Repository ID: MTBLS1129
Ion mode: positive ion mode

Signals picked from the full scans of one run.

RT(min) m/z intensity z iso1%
8.03 406.329 1.8e5 1 19
8.03 338.342 8.8e4 1 19
8.06 675.542 9.6e4 1 31
8.09 473.264 9.8e4 1 18
8.09 433.270 3.7e4 1 20
8.09 395.219 2.8e4 1 19
8.15 782.565 6.2e5 1 38
8.15 804.549 4.9e5 1 36
8.15 778.534 2.8e5 1 35
8.15 828.550 2.5e5 1 42
8.15 697.523 2.5e5 1 32
8.15 752.521 1.9e5 1 32
8.15 808.582 1.8e5 1 33
8.15 495.246 1.1e5 1 17
8.15 756.551 9.2e4 1 34
8.15 802.534 8.3e4 1 35
8.15 854.565 6.8e4 1 41
8.15 810.591 6.3e4 1 31
8.15 493.312 4.7e4 1 19
8.15 405.261 3.3e4 - -
8.15 727.568 2.8e4 1 38
8.15 723.539 2.0e5 1 34
8.15 726.505 5.7e4 - -
8.15 449.287 4.3e4 1 21
8.15 537.339 3.9e4 - -
8.15 265.253 2.6e4 1 19
8.16 581.365 3.0e4 1 26
8.17 701.556 3.5e4 1 38
8.22 310.309 3.1e4 1 18
8.23 284.295 3.3e4 1 18
8.23 473.293 4.0e4 1 24
8.46 708.507 2.8e4 1 41
8.46 663.452 2.8e4 - -
8.51 304.303 3.3e4 - -
8.52 605.437 3.0e4 1 30
8.52 830.564 2.5e4 1 40
8.52 561.411 3.8e4 1 29
8.53 517.386 3.0e4 1 25
8.55 805.553 2.7e4 - -
8.59 413.266 5.7e5 1 19
8.60 391.284 6.5e4 1 20
8.75 338.342 7.1e5 1 18
9.14 758.567 3.3e4 - -
9.56 553.387 3.7e4 1 28
10.00 279.094 3.3e4 - -
10.53 124.088 3.4e5 - -
10.53 118.121 2.8e4 - -
10.53 125.085 2.6e4 - -
10.56 102.128 4.6e4 1 6
10.58 144.982 2.1e6 1 3
10.58 103.956 1.2e6 1 1
10.58 493.312 8.3e4 1 21
10.58 537.341 7.8e4 1 23
10.58 449.287 7.2e4 1 20
10.58 581.367 6.5e4 1 23
10.58 405.261 5.0e4 1 20
10.58 147.103 4.6e4 - -
10.58 413.266 4.3e4 1 21
10.58 625.393 4.0e4 - -
10.58 106.059 2.8e4 - -
10.59 226.952 5.6e4 - -
10.59 165.112 2.7e4 - -
10.59 848.540 3.6e5 1 34
10.59 850.551 3.0e5 1 32
10.59 876.568 1.8e5 1 33
10.59 247.167 1.2e5 - -
10.59 822.529 9.1e4 - -
10.59 349.183 5.9e4 1 12
10.59 878.580 5.8e4 - -
10.59 230.141 5.6e4 - -
10.59 261.130 4.2e4 - -
10.59 305.156 3.8e4 - -
10.59 802.536 3.7e4 - -
10.59 875.558 3.5e4 - -
10.59 901.570 2.9e4 - -
10.60 780.551 1.5e6 1 38
10.60 782.565 1.1e6 1 33
10.60 808.581 8.5e5 1 31
10.60 725.554 7.7e5 1 34
10.60 806.565 6.0e5 1 40
10.60 832.578 3.3e5 1 38
10.60 754.537 2.6e5 1 34
10.60 768.580 2.0e5 1 31
10.60 804.549 1.4e5 1 38
10.60 766.570 7.9e4 1 27
10.60 288.920 7.7e4 - -
10.60 282.903 6.1e4 - -
10.60 816.584 3.4e4 1 35
10.60 782.851 3.4e4 - -
10.60 874.546 2.7e4 - -
10.60 810.596 7.6e5 1 30
10.60 214.917 2.5e5 - -
10.60 794.595 1.1e5 1 32
10.60 239.966 4.6e4 - -
10.60 836.612 4.5e4 - -
10.60 830.563 4.3e4 1 31
10.60 344.873 4.0e4 - -
10.60 790.560 3.9e4 1 70
10.60 742.561 3.8e4 - -
10.60 764.547 3.3e4 1 45
